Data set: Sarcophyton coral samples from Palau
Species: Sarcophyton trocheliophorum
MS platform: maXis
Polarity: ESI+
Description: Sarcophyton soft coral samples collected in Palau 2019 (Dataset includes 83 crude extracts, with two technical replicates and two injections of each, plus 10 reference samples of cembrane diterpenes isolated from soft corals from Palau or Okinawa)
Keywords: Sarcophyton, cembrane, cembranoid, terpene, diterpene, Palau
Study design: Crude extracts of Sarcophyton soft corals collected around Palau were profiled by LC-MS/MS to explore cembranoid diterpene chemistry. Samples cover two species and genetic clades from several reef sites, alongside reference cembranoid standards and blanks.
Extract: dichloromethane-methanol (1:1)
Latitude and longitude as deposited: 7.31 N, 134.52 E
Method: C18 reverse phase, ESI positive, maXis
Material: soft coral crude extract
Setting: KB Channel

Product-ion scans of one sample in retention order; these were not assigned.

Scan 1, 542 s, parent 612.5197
Mass,abundance
84.993,0.21
97.068,0.01
121.073,0.02
137.104,0.02
144.076,0.05
177.141,0.06
178.144,0.02
195.153,0.06
239.219,0.04
257.231,0.04
295.178,0.02
297.193,0.25
298.197,0.04
355.179,0.08
356.181,0.03
356.271,0.02
610.506,0.04
612.520,1.00

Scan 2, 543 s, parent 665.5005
Mass,abundance
129.974,0.20
147.987,0.90
148.992,0.03
262.236,0.02
300.276,0.02
327.217,0.02
500.477,0.03
538.519,0.06
540.473,0.84
541.476,0.31
542.481,0.07
558.484,0.94
559.487,0.37
560.490,0.08
663.465,0.02
665.499,1.00

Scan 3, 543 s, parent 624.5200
Mass,abundance
207.153,0.02
393.964,0.03
455.982,0.03
475.990,0.02
477.986,0.04
540.004,0.11
541.007,0.02
558.017,0.04
622.029,1.00
624.519,0.16

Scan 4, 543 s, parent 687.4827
Mass,abundance
169.973,0.09
218.130,0.01
262.235,0.02
368.246,0.09
369.247,0.02
371.210,0.09
372.220,0.02
431.235,0.06
432.247,0.18
433.250,0.04
518.492,0.05
625.444,0.03
627.460,0.16
628.467,0.06
629.462,0.02
684.457,0.03
685.469,0.04
687.482,1.00

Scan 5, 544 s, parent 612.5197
Mass,abundance
84.993,0.23
95.052,0.02
97.068,0.02
109.070,0.02
111.086,0.01
121.072,0.01
144.075,0.05
177.141,0.06
195.153,0.07
239.219,0.04
257.232,0.05
275.243,0.01
297.192,0.25
298.197,0.06
355.176,0.02
356.270,0.02
610.502,0.03
612.519,1.00

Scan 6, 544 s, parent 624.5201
Mass,abundance
165.140,0.03
262.237,0.02
393.962,0.03
455.980,0.02
475.990,0.03
477.985,0.05
540.004,0.12
541.006,0.02
558.014,0.04
622.028,1.00
624.520,0.16

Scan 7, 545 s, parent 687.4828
Mass,abundance
169.971,0.09
262.239,0.02
368.248,0.06
369.196,0.04
371.208,0.05
372.211,0.02
431.233,0.08
432.247,0.20
433.252,0.04
434.256,0.02
500.478,0.03
518.490,0.04
625.446,0.02
627.457,0.08
628.463,0.03
684.458,0.03
685.458,0.07
687.482,1.00

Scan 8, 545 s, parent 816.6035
Mass,abundance
104.075,0.17
105.077,0.01
132.075,0.10
178.083,0.02
195.049,0.01
341.195,0.02
404.200,0.01
560.360,0.02
687.482,0.06
688.483,0.04
745.489,0.03
798.594,0.31
799.594,0.17
800.599,0.07
801.606,0.01
813.561,0.02
814.583,0.02
816.603,1.00

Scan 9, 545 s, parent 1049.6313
Mass,abundance
166.034,0.01
169.968,0.01
215.121,0.01
216.899,0.01
315.184,0.01
327.224,0.02
491.347,0.01
518.494,0.01
588.433,0.01
615.459,0.01
643.371,0.01
687.483,0.05
688.493,0.03
689.487,0.01
788.414,0.01
793.383,0.02
1047.641,0.01
1049.631,1.00

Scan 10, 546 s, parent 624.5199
Mass,abundance
207.154,0.02
393.962,0.03
455.982,0.02
475.991,0.02
477.985,0.04
540.004,0.12
558.014,0.04
622.029,1.00
624.520,0.15

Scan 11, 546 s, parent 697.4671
Mass,abundance
104.076,0.03
329.204,0.02
369.194,0.17
370.197,0.06
373.091,0.02
383.227,0.02
387.207,0.02
419.138,0.02
429.218,0.13
430.234,0.02
500.483,0.02
518.488,0.03
637.446,0.05
638.454,0.03
694.453,0.02
694.525,0.13
695.523,0.08
697.468,1.00

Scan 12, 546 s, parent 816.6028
Mass,abundance
104.075,0.22
132.074,0.09
178.083,0.02
184.053,0.01
339.185,0.02
587.427,0.02
653.421,0.01
687.479,0.05
688.487,0.01
745.493,0.02
746.483,0.01
760.539,0.04
761.542,0.03
798.593,0.32
799.595,0.20
800.605,0.05
814.577,0.06
816.602,1.00

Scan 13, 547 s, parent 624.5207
Mass,abundance
165.139,0.02
207.154,0.02
393.963,0.03
415.966,0.02
455.982,0.03
475.989,0.03
477.986,0.05
540.003,0.14
558.016,0.05
622.029,1.00
624.521,0.15

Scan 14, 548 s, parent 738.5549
Mass,abundance
109.070,0.15
243.194,0.44
260.222,1.00
261.226,0.21
278.233,0.25
280.249,0.69
281.252,0.16
362.297,0.11
376.312,0.33
394.322,0.21
510.464,0.17
522.464,0.34
523.469,0.12
540.475,0.32
541.477,0.12
558.486,0.41
559.490,0.24
720.542,0.10

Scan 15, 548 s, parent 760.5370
Mass,abundance
184.050,0.03
211.898,0.01
237.085,0.01
346.264,0.02
441.294,0.01
442.292,0.01
480.286,0.01
507.168,0.01
508.285,0.01
598.484,0.02
599.479,0.01
689.481,0.01
697.455,0.01
729.424,0.01
757.457,0.01
757.522,0.01
757.609,0.01
760.537,1.00

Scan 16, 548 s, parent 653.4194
Mass,abundance
175.091,0.03
188.022,0.02
199.125,0.01
311.151,0.05
312.153,0.01
325.129,0.18
326.133,0.04
339.144,0.04
353.161,0.01
355.180,0.02
595.424,0.01
621.395,0.06
622.396,0.03
623.393,0.01
650.423,0.02
650.529,0.04
651.481,0.04
653.419,1.00

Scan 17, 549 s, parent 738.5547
Mass,abundance
95.055,0.21
109.070,0.19
121.072,0.13
123.087,0.19
243.193,0.37
260.222,1.00
261.222,0.18
278.235,0.20
280.248,0.57
376.310,0.32
394.323,0.18
494.469,0.17
522.465,0.33
523.467,0.17
540.476,0.44
558.482,0.37
559.484,0.21
736.546,0.14

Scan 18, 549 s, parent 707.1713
Mass,abundance
223.045,0.03
225.042,0.02
282.100,0.02
285.209,0.02
301.048,0.03
303.147,0.02
335.171,0.04
339.176,0.02
350.165,0.03
355.059,0.03
355.177,0.02
356.061,0.03
357.059,0.03
448.238,0.04
704.485,0.05
705.431,0.03
705.473,0.03
707.171,1.00

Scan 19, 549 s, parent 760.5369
Mass,abundance
184.052,0.18
213.913,0.05
229.910,0.06
337.167,0.06
341.196,0.08
441.290,0.07
442.295,0.05
447.279,0.05
507.168,0.13
598.475,0.05
689.494,0.06
729.406,0.05
757.507,0.05
757.556,0.07
757.600,0.06
758.476,0.06
758.531,0.05
760.536,1.00

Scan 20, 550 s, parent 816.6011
Mass,abundance
104.075,0.20
132.074,0.10
339.180,0.01
472.362,0.03
587.416,0.02
624.433,0.01
687.482,0.05
688.479,0.02
745.498,0.03
760.526,0.02
798.593,0.26
799.596,0.15
800.594,0.05
801.617,0.02
813.551,0.04
813.617,0.02
814.584,0.13
816.604,1.00

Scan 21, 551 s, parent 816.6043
Mass,abundance
104.075,0.25
105.080,0.01
132.074,0.15
133.077,0.02
184.050,0.02
339.177,0.01
472.361,0.02
587.427,0.02
687.482,0.05
688.484,0.03
745.486,0.01
798.591,0.30
799.593,0.17
800.603,0.03
801.617,0.02
813.546,0.04
814.592,0.11
816.603,1.00

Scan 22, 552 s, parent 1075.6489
Mass,abundance
133.073,0.03
262.240,0.03
371.173,0.03
476.284,0.03
485.360,0.03
518.491,0.04
575.422,0.03
659.435,0.03
687.459,0.03
687.499,0.04
873.543,0.04
911.583,0.07
912.565,0.06
1072.678,0.04
1073.743,0.03
1075.645,1.00

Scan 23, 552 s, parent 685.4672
Mass,abundance
169.972,0.01
187.014,0.01
297.173,0.02
315.186,0.01
329.199,0.01
343.177,0.01
357.155,0.01
369.195,0.19
370.198,0.05
371.205,0.01
387.206,0.03
429.218,0.09
430.223,0.03
432.248,0.01
625.443,0.05
626.448,0.03
683.449,0.02
685.467,1.00

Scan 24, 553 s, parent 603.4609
Mass,abundance
169.078,0.56
171.093,0.33
185.111,0.25
187.088,0.27
195.096,0.63
197.076,0.89
213.108,0.83
237.146,0.27
253.143,0.31
279.160,0.81
280.164,0.28
297.173,0.95
298.175,0.34
311.188,0.47
329.199,1.00
330.203,0.38
347.213,0.31
603.455,0.32

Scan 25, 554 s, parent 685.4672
Mass,abundance
187.090,0.01
189.106,0.01
213.108,0.01
231.120,0.01
297.171,0.01
315.183,0.01
329.200,0.02
343.178,0.01
369.195,0.20
370.198,0.05
371.202,0.01
387.207,0.03
429.219,0.10
430.221,0.02
625.444,0.06
626.447,0.02
627.454,0.01
685.467,1.00

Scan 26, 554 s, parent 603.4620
Mass,abundance
169.078,0.43
171.094,0.33
185.075,0.24
195.095,0.50
197.075,0.84
213.108,0.82
229.104,0.20
237.146,0.21
245.137,0.22
253.143,0.36
279.160,0.75
280.164,0.20
297.172,0.91
298.175,0.22
311.188,0.47
329.200,1.00
330.203,0.24
347.211,0.31

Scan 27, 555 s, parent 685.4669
Mass,abundance
85.030,0.01
137.069,0.01
169.077,0.01
213.108,0.01
231.120,0.01
297.172,0.01
329.201,0.02
343.179,0.01
369.195,0.22
370.199,0.05
371.201,0.01
387.206,0.03
388.210,0.01
429.219,0.10
430.222,0.03
625.446,0.06
626.449,0.02
685.466,1.00

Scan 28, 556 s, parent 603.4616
Mass,abundance
169.077,0.51
171.094,0.43
185.073,0.30
195.095,0.61
197.076,0.93
198.079,0.28
213.108,0.99
231.120,0.27
237.145,0.26
253.142,0.38
255.158,0.25
279.159,0.96
297.173,0.88
298.175,0.24
311.188,0.47
315.183,0.24
329.200,1.00
330.203,0.24

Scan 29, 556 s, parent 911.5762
Mass,abundance
313.265,0.01
314.266,0.01
515.262,0.01
518.348,0.01
655.329,0.03
656.337,0.01
659.360,0.06
660.367,0.02
661.370,0.01
685.467,0.02
686.467,0.01
687.466,0.01
749.525,0.01
750.522,0.01
911.576,1.00

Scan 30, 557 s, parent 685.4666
Mass,abundance
137.068,0.01
187.089,0.01
213.108,0.02
297.171,0.01
329.199,0.02
343.181,0.01
369.195,0.20
370.198,0.05
371.207,0.01
387.206,0.03
388.207,0.01
429.219,0.09
430.223,0.03
432.248,0.01
625.444,0.07
626.447,0.03
627.456,0.01
685.467,1.00

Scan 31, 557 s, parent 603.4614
Mass,abundance
127.047,0.26
169.077,0.49
171.091,0.31
187.089,0.28
195.095,0.46
197.075,0.89
213.108,0.99
223.093,0.22
231.120,0.21
237.145,0.28
245.137,0.28
253.143,0.33
279.160,0.96
297.171,0.81
311.190,0.40
329.200,1.00
347.210,0.29
601.447,0.24

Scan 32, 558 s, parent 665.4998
Mass,abundance
129.974,0.16
147.987,0.86
169.077,0.19
195.096,0.30
197.074,0.50
213.108,0.45
231.120,0.16
245.136,0.16
279.159,0.56
297.171,0.56
311.189,0.23
329.199,0.65
330.203,0.16
540.473,0.93
541.475,0.40
558.482,0.84
559.488,0.40
665.499,1.00

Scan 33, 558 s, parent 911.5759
Mass,abundance
104.074,0.06
259.152,0.06
415.169,0.14
471.233,0.21
515.264,0.11
518.347,0.25
519.348,0.07
527.299,0.15
536.356,0.12
563.233,0.08
659.367,0.06
675.361,0.08
685.459,0.10
687.482,0.08
774.550,0.14
908.603,0.06
909.611,0.09
911.577,1.00

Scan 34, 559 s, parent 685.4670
Mass,abundance
189.106,0.01
213.107,0.01
297.169,0.01
329.200,0.02
369.196,0.24
370.197,0.05
371.209,0.01
387.205,0.03
429.219,0.14
430.225,0.03
431.232,0.01
432.246,0.04
433.248,0.01
625.445,0.04
626.447,0.03
627.451,0.01
667.453,0.02
685.467,1.00

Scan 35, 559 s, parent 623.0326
Mass,abundance
331.944,0.08
333.934,0.04
351.951,0.06
355.178,0.08
373.955,0.04
393.963,0.15
413.968,0.11
415.964,0.09
455.982,0.14
457.976,0.05
475.989,0.15
477.985,0.25
540.004,0.80
541.010,0.07
558.014,0.21
623.033,1.00

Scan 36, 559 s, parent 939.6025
Mass,abundance
184.045,0.05
226.933,0.04
328.150,0.05
339.181,0.07
359.212,0.05
419.245,0.11
441.298,0.06
481.251,0.09
518.490,0.04
687.483,0.08
774.553,0.71
775.550,0.25
776.552,0.10
877.542,0.05
879.591,0.04
936.579,0.08
937.589,0.68
939.599,1.00

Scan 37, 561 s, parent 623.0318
Mass,abundance
289.928,0.06
331.944,0.09
351.949,0.08
355.177,0.22
356.181,0.06
373.955,0.04
393.962,0.16
395.960,0.04
413.972,0.10
415.965,0.10
455.984,0.14
457.979,0.07
475.990,0.18
477.984,0.29
540.005,0.80
541.010,0.09
558.015,0.27
623.033,1.00

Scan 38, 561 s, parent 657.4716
Mass,abundance
262.239,0.04
301.202,0.03
323.186,0.12
341.198,0.69
342.203,0.16
355.177,0.03
500.476,0.06
514.499,0.04
518.495,0.04
519.496,0.04
532.505,0.06
533.505,0.03
597.449,1.00
598.452,0.34
599.458,0.07
654.449,0.03
655.452,0.07
657.471,0.28

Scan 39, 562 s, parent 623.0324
Mass,abundance
287.935,0.04
289.929,0.06
329.946,0.04
331.944,0.11
351.951,0.08
353.945,0.04
355.179,0.04
393.962,0.19
413.970,0.11
415.965,0.14
455.982,0.16
457.976,0.05
475.990,0.23
477.986,0.32
540.004,0.81
541.006,0.10
558.015,0.28
623.032,1.00

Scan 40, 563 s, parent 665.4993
Mass,abundance
129.975,0.16
147.987,0.93
149.106,0.05
175.089,0.06
213.109,0.10
231.119,0.05
329.201,0.09
377.221,0.06
538.522,0.06
539.526,0.05
540.473,0.84
541.474,0.34
542.488,0.07
558.484,1.00
559.487,0.36
560.492,0.07
663.466,0.07
665.500,0.95

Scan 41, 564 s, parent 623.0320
Mass,abundance
290.915,0.04
291.925,0.05
331.944,0.12
351.950,0.07
353.943,0.07
373.958,0.04
393.965,0.21
413.971,0.12
415.965,0.11
455.985,0.19
457.982,0.05
475.990,0.20
477.984,0.35
478.983,0.05
540.005,0.95
541.006,0.10
558.015,0.28
623.032,1.00

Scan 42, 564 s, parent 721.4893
Mass,abundance
104.076,0.03
133.038,0.02
140.040,0.02
175.085,0.02
184.866,0.02
208.113,0.02
215.161,0.01
313.261,0.02
402.343,0.02
447.294,0.02
469.271,0.15
470.275,0.05
493.276,0.11
494.272,0.03
718.493,0.03
718.529,0.04
719.476,0.05
721.489,1.00

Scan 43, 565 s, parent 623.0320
Mass,abundance
287.932,0.05
289.929,0.06
290.912,0.05
331.944,0.10
351.952,0.07
373.956,0.05
393.964,0.21
413.969,0.15
415.964,0.14
455.983,0.18
457.976,0.05
475.990,0.23
477.984,0.36
478.988,0.05
540.004,0.85
541.006,0.10
558.015,0.30
623.032,1.00

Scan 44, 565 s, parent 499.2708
Mass,abundance
81.034,0.03
162.881,0.03
181.026,0.03
184.051,0.02
284.799,0.03
343.259,0.02
485.342,0.02
496.476,0.02
497.309,0.04
497.391,0.78
499.270,1.00

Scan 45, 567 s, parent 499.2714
Mass,abundance
83.049,0.05
109.035,0.10
121.072,0.03
181.029,0.09
182.030,0.04
184.866,0.07
226.933,0.04
242.828,0.04
254.118,0.04
255.105,0.04
284.801,0.06
300.310,0.06
455.310,0.09
485.329,0.04
497.391,0.11
499.270,1.00

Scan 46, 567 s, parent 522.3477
Mass,abundance
81.035,0.06
83.050,0.05
95.052,0.06
99.048,0.08
109.070,0.06
135.089,0.05
179.050,0.05
184.869,0.06
187.090,0.08
193.095,0.05
407.235,0.32
408.236,0.07
501.488,0.07
502.492,0.06
519.253,0.08
519.365,1.00
519.492,0.05
520.368,0.51

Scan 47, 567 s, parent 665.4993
Mass,abundance
147.988,1.00
169.077,0.27
185.073,0.18
195.096,0.28
197.075,0.42
213.109,0.58
245.136,0.22
279.159,0.56
297.171,0.61
311.189,0.34
315.183,0.21
329.200,0.54
347.213,0.33
540.471,0.88
541.476,0.34
558.484,0.77
559.491,0.32
665.500,0.87

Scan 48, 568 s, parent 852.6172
Mass,abundance
85.066,0.04
113.104,0.07
127.119,0.06
184.052,0.13
197.204,0.05
425.292,0.05
428.309,0.05
667.602,1.00
668.606,0.53
669.608,0.14
685.468,0.42
686.470,0.17
687.483,0.15
688.475,0.05
849.241,0.07
849.581,0.07
849.653,0.05
850.724,0.06

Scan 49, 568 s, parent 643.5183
Mass,abundance
81.034,0.04
95.052,0.03
119.055,0.03
262.237,0.68
263.241,0.14
280.250,0.25
281.254,0.04
334.301,0.05
500.479,1.00
501.483,0.36
502.489,0.08
518.491,0.95
519.494,0.38
520.502,0.07
583.431,0.04
625.506,0.04
640.444,0.07
641.451,0.05

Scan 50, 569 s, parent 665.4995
Mass,abundance
129.974,0.23
147.987,0.80
169.079,0.08
197.077,0.08
203.123,0.08
213.106,0.13
285.205,0.09
297.172,0.11
329.200,0.19
355.175,0.12
538.521,0.08
540.473,0.93
541.479,0.32
558.482,0.83
559.487,0.30
663.446,0.14
663.775,0.08
665.499,1.00

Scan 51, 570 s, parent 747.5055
Mass,abundance
184.050,0.24
311.247,0.04
355.178,0.04
361.261,0.03
383.371,0.03
428.365,0.03
493.274,0.07
495.292,0.15
496.292,0.05
497.297,0.04
509.192,0.04
664.042,0.03
687.487,0.13
688.495,0.05
744.507,0.04
745.505,0.13
745.635,0.03
747.503,1.00

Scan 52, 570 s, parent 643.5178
Mass,abundance
133.073,0.04
256.247,0.04
262.237,0.66
263.240,0.14
280.249,0.22
281.251,0.07
334.301,0.05
355.216,0.09
416.253,0.06
500.480,1.00
501.483,0.39
502.489,0.08
518.489,0.97
519.493,0.32
520.500,0.09
583.432,0.08
640.442,0.04
640.945,0.04

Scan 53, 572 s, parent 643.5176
Mass,abundance
95.051,0.04
133.072,0.04
245.209,0.04
256.248,0.04
262.238,0.65
263.241,0.14
264.249,0.04
280.249,0.21
281.253,0.06
416.253,0.06
500.479,0.96
501.482,0.39
502.488,0.11
518.489,1.00
519.493,0.38
520.501,0.10
640.448,0.03
641.433,0.06

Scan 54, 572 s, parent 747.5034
Mass,abundance
127.012,0.01
145.023,0.01
184.052,0.06
239.220,0.01
313.264,0.02
314.261,0.01
357.194,0.01
475.319,0.01
491.257,0.07
492.261,0.02
493.265,0.01
497.306,0.13
498.308,0.06
687.485,0.02
688.477,0.01
744.512,0.01
745.603,0.01
747.505,1.00

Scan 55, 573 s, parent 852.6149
Mass,abundance
71.050,0.05
85.066,0.13
184.049,0.09
415.313,0.05
425.301,0.04
428.311,0.08
515.239,0.05
516.245,0.05
533.249,0.20
534.257,0.10
667.605,1.00
668.606,0.39
669.610,0.12
687.483,0.12
688.486,0.06
849.471,0.05
849.567,0.06
850.746,0.05

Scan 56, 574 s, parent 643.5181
Mass,abundance
119.056,0.05
126.003,0.05
133.073,0.04
245.209,0.04
262.237,0.61
263.241,0.11
280.250,0.23
281.253,0.04
334.300,0.04
416.251,0.05
500.479,0.90
501.482,0.37
502.488,0.09
518.491,1.00
519.493,0.39
520.497,0.10
625.511,0.05
641.430,0.04

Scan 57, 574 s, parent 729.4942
Mass,abundance
135.089,0.08
307.210,0.06
313.261,0.26
314.266,0.13
352.256,0.09
353.198,0.14
410.260,0.06
413.223,0.19
414.232,0.14
474.256,0.23
476.277,0.39
669.472,0.44
670.474,0.12
671.480,0.15
726.504,0.08
727.155,0.07
727.565,0.15
729.493,1.00

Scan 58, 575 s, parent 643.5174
Mass,abundance
95.052,0.05
109.070,0.04
245.208,0.04
256.248,0.05
262.237,0.71
263.242,0.15
280.249,0.26
281.252,0.05
334.300,0.05
416.251,0.07
500.479,1.00
501.482,0.35
502.487,0.11
518.490,0.96
519.494,0.34
520.502,0.09
625.506,0.06
641.436,0.05

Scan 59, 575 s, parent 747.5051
Mass,abundance
84.993,0.01
135.051,0.01
184.051,0.08
226.932,0.01
284.797,0.02
313.261,0.02
428.364,0.02
491.258,0.09
492.264,0.02
497.307,0.17
498.308,0.05
687.489,0.02
744.517,0.03
744.565,0.02
744.626,0.02
745.517,0.02
745.580,0.02
747.505,1.00

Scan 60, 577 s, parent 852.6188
Mass,abundance
85.066,0.07
99.084,0.05
127.121,0.06
184.051,0.08
226.935,0.06
425.294,0.05
428.308,0.07
546.180,0.16
576.199,0.08
577.188,0.05
632.538,0.05
667.603,1.00
668.609,0.62
669.607,0.13
687.480,0.12
849.587,0.06
850.586,0.06
852.624,0.12

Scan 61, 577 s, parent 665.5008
Mass,abundance
129.975,0.19
147.987,0.79
226.935,0.09
267.198,0.10
284.802,0.11
355.211,0.12
416.254,0.08
538.512,0.08
540.472,0.89
541.475,0.39
558.485,0.92
559.488,0.35
560.492,0.14
609.451,0.20
622.031,0.18
662.448,0.12
663.455,0.15
665.497,1.00

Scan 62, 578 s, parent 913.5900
Mass,abundance
104.074,0.02
371.250,0.02
419.250,0.04
445.292,0.02
517.275,0.15
518.282,0.04
659.363,0.06
660.366,0.03
683.517,0.08
684.519,0.06
685.527,0.02
747.501,0.02
910.544,0.03
910.657,0.03
910.718,0.06
911.599,0.02
911.720,0.06
913.591,1.00

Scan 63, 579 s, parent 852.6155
Mass,abundance
99.083,0.05
113.101,0.04
127.120,0.04
184.050,0.08
184.868,0.05
425.299,0.07
428.307,0.06
546.181,0.32
547.186,0.09
667.603,1.00
668.608,0.61
669.600,0.08
687.480,0.13
688.470,0.05
789.541,0.04
849.581,0.09
850.593,0.05
850.719,0.04

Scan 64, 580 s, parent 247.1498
Mass,abundance
65.993,0.04
119.061,0.05
124.057,1.00
125.060,0.10
148.060,0.24
163.072,0.05
165.088,0.08

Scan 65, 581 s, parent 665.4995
Mass,abundance
129.973,0.07
147.987,1.00
339.187,0.09
355.176,0.16
355.214,0.26
540.472,0.77
541.474,0.38
542.487,0.09
558.483,0.88
559.486,0.24
560.500,0.11
609.446,0.22
622.026,0.12
662.509,0.15
663.383,0.07
663.473,0.11
663.517,0.14
665.499,1.00

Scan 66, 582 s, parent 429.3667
Mass,abundance
95.052,0.04
135.051,0.05
149.070,0.11
159.092,0.04
163.088,0.22
165.067,1.00
166.071,0.11
175.089,0.07
177.068,0.15
179.083,0.04
187.089,0.04
191.085,0.18
205.102,0.18
219.119,0.11
220.120,0.04
367.172,0.06
427.201,0.05
429.364,0.17

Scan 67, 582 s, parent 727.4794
Mass,abundance
121.070,0.02
158.938,0.02
297.165,0.02
329.200,0.04
351.185,0.16
352.186,0.04
352.307,0.02
383.352,0.02
411.205,0.05
429.217,0.02
471.227,0.04
667.458,0.06
668.459,0.02
685.449,0.02
693.444,0.02
724.517,0.03
725.548,0.03
727.479,1.00

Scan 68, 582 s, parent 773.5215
Mass,abundance
184.050,0.23
223.046,0.05
281.040,0.03
284.992,0.03
299.050,0.07
355.061,0.21
356.062,0.05
359.017,0.07
371.094,0.06
429.082,0.05
497.303,0.13
498.307,0.06
500.476,0.03
503.103,0.02
517.274,0.06
518.279,0.03
771.568,0.05
773.521,1.00

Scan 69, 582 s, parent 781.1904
Mass,abundance
184.052,0.04
299.049,0.03
301.048,0.03
340.214,0.07
355.060,0.06
356.063,0.04
357.057,0.08
358.058,0.04
358.230,0.10
359.017,0.03
360.023,0.03
361.017,0.03
373.089,0.02
431.084,0.03
610.481,0.04
727.477,0.03
779.566,0.03
781.190,1.00

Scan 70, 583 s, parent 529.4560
Mass,abundance
109.069,0.04
119.053,0.04
121.072,0.04
122.957,0.03
151.085,0.04
158.938,0.14
184.865,0.10
190.883,0.08
201.142,0.05
205.065,0.04
307.139,0.03
514.363,0.05
526.394,0.06
527.404,0.20
527.437,0.35
529.455,1.00

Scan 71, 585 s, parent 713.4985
Mass,abundance
85.029,0.01
175.089,0.02
231.123,0.01
297.167,0.01
329.201,0.01
346.268,0.01
355.180,0.01
369.195,0.18
370.197,0.06
387.207,0.02
429.218,0.11
430.226,0.02
432.245,0.01
653.474,0.05
654.475,0.02
655.485,0.01
711.541,0.06
713.498,1.00

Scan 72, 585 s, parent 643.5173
Mass,abundance
133.072,0.07
256.247,0.07
262.237,0.72
263.240,0.11
264.255,0.08
280.250,0.23
334.297,0.06
339.181,0.07
385.225,0.44
386.229,0.08
500.480,0.93
501.484,0.35
502.495,0.17
503.498,0.06
518.490,1.00
519.493,0.37
520.501,0.16
641.475,0.89

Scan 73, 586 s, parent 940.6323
Mass,abundance
104.075,0.07
132.076,0.06
314.089,0.11
315.082,0.03
339.175,0.02
544.361,0.57
545.364,0.23
546.374,0.06
562.372,0.14
563.375,0.08
564.379,0.03
713.499,0.02
714.499,0.02
937.625,0.03
937.820,0.03
938.645,0.03
938.779,0.03
940.631,1.00

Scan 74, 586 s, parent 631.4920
Mass,abundance
121.069,0.05
143.051,0.05
145.075,0.06
189.102,0.06
231.121,0.06
279.159,0.09
297.170,0.06
329.200,0.07
341.202,0.09
373.226,0.53
374.229,0.16
563.461,0.06
571.446,0.05
628.458,0.16
628.535,0.17
629.471,1.00
629.545,0.19
631.490,0.29
